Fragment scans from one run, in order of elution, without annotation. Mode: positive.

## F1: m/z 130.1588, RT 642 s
88.1137   194; 130.1590   999

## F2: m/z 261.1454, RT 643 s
98.9748   999; 99.9799   398; 124.0219   66;
140.0009   623; 141.0367   106; 142.0383   142;
158.9906   75; 159.0010   326; 159.0220   150;
159.0362   75; 160.0238   75; 160.0405   226;
177.0419   119; 200.9972   85; 201.0512   169;
242.9790   186

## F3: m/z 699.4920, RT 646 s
120.9675   7; 253.2512   15; 309.1182   13;
429.2500   6; 447.2383   8; 579.5367   168;
599.5937   8; 601.5132   230; 664.6287   9;
682.4804   7; 697.2491   7; 697.2704   5;
699.4933   999

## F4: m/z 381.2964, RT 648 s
88.1110   7; 102.1236   64; 103.1341   24;
260.9204   89; 260.9387   25; 260.9583   188;
278.9762   112; 320.9550   49; 320.9991   56;
362.9998   15; 381.2994   999

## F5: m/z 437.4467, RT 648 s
88.1140   684; 102.1279   58; 149.0227   199;
150.0254   194; 210.1758   139; 256.9635   999;
272.9693   32; 274.9702   127; 316.9705   102;
357.1482   36; 377.1405   74; 377.2549   335;
385.3027   75; 392.2821   190; 420.3172   197

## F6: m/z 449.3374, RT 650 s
59.0619   999; 102.1293   46; 389.0362   27;
449.3377   956

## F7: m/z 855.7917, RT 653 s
579.5331   100; 585.5438   109; 735.5588   13;
795.5938   7; 855.7943   999

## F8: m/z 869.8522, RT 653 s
579.5320   128; 580.5359   540; 581.5400   999;
582.5423   807

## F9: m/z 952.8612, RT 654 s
60.0825   35; 102.1280   999; 103.0879   72;
103.1321   233; 104.0714   41; 579.5382   28;
580.5303   26; 621.2919   32; 845.5361   129;
863.5724   47; 905.6290   35; 935.6557   40;
935.7115   61; 935.7766   20

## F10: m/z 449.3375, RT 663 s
59.0624   979; 102.1269   35; 449.3433   999

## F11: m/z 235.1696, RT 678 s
57.0754   33; 98.9765   103; 158.0117   121;
179.1034   235; 179.1123   39; 235.1672   999

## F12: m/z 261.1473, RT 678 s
54.9876   115; 98.9753   999; 99.9769   283;
117.9922   67; 139.9959   256; 141.0040   306;
158.9955   649; 159.0295   286; 159.9994   456;
160.0311   260; 177.0404   41; 178.0418   82;
201.0653   394

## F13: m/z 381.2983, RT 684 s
88.1093   19; 88.1158   56; 102.1296   76;
103.1308   40; 172.9424   26; 212.8995   39;
220.9174   30; 256.9424   32; 256.9650   32;
260.9552   309; 266.9469   11; 269.0240   11;
278.9666   14; 279.0948   22; 298.9456   34;
302.8714   46; 320.9184   15; 320.9422   140;
322.2023   36; 338.9511   49; 364.3176   51;
381.2968   999

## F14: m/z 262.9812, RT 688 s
82.9984   67; 97.9929   16; 98.9771   65;
100.9693   27; 101.0083   186; 101.9493   91;
102.9620   44; 104.9918   553; 105.0299   39;
119.0177   18; 125.0231   12; 140.0059   19;
142.9779   39; 143.0207   143; 143.0529   170;
144.0358   20; 159.0361   34; 161.0255   28;
161.0650   42; 161.9927   21; 162.0074   35;
177.0836   22; 180.0190   15; 180.9791   59;
184.9541   22; 203.0332   62; 203.0785   54;
203.0905   23; 203.1149   78; 220.9722   24;
262.9842   999

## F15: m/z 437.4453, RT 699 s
88.1127   559; 102.1298   48; 149.0230   172;
150.0257   48; 256.9640   999; 274.9763   117;
316.9873   42; 350.3459   29; 377.2010   129;
377.2158   46; 377.2428   213; 384.3224   31;
392.2887   109; 437.4459   279

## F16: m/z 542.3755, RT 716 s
89.0594   27; 133.0863   40; 196.9787   72;
206.9951   33; 222.9861   47; 225.0047   403;
235.0289   105; 237.0383   35; 241.0019   27;
243.0166   98; 253.0356   168; 374.9728   22;
465.2857   37; 477.2714   37; 482.2221   25;
495.2993   140; 507.3324   999; 525.3460   223;
525.3940   256; 542.3725   819

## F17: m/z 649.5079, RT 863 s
88.1130   171; 258.2779   30; 259.1472   21;
562.4003   999; 649.5010   378

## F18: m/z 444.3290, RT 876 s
57.0726   40; 59.0614   42; 88.1115   47;
89.0616   31; 102.1281   285; 121.0651   80;
121.0997   84; 133.0863   46; 139.1118   193;
147.0789   21; 149.0984   23; 165.0917   103;
185.1165   999; 203.1275   120; 209.1163   39;
233.1907   52; 258.0060   25; 277.2150   60;
297.2427   115; 315.1788   393; 315.2514   169;
340.0073   95; 383.9962   67; 409.3534   31;
427.3062   623; 427.3781   950; 444.3310   909

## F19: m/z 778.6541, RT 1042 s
193.0174   40; 209.0111   32; 221.0476   188;
237.0433   75; 461.2885   49; 473.3295   228;
489.3235   58; 491.3395   123; 713.5911   25;
725.6103   61; 731.5751   51; 743.6216   999;
760.6426   26; 761.6308   212; 778.6571   955

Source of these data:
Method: positive mode
Material: lipid standards
Run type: standard
Study: Metabolomics Workbench ST000669 - GNPS - Characterization of Retinal Exudates in Coats Disease - lipid profile
Accession: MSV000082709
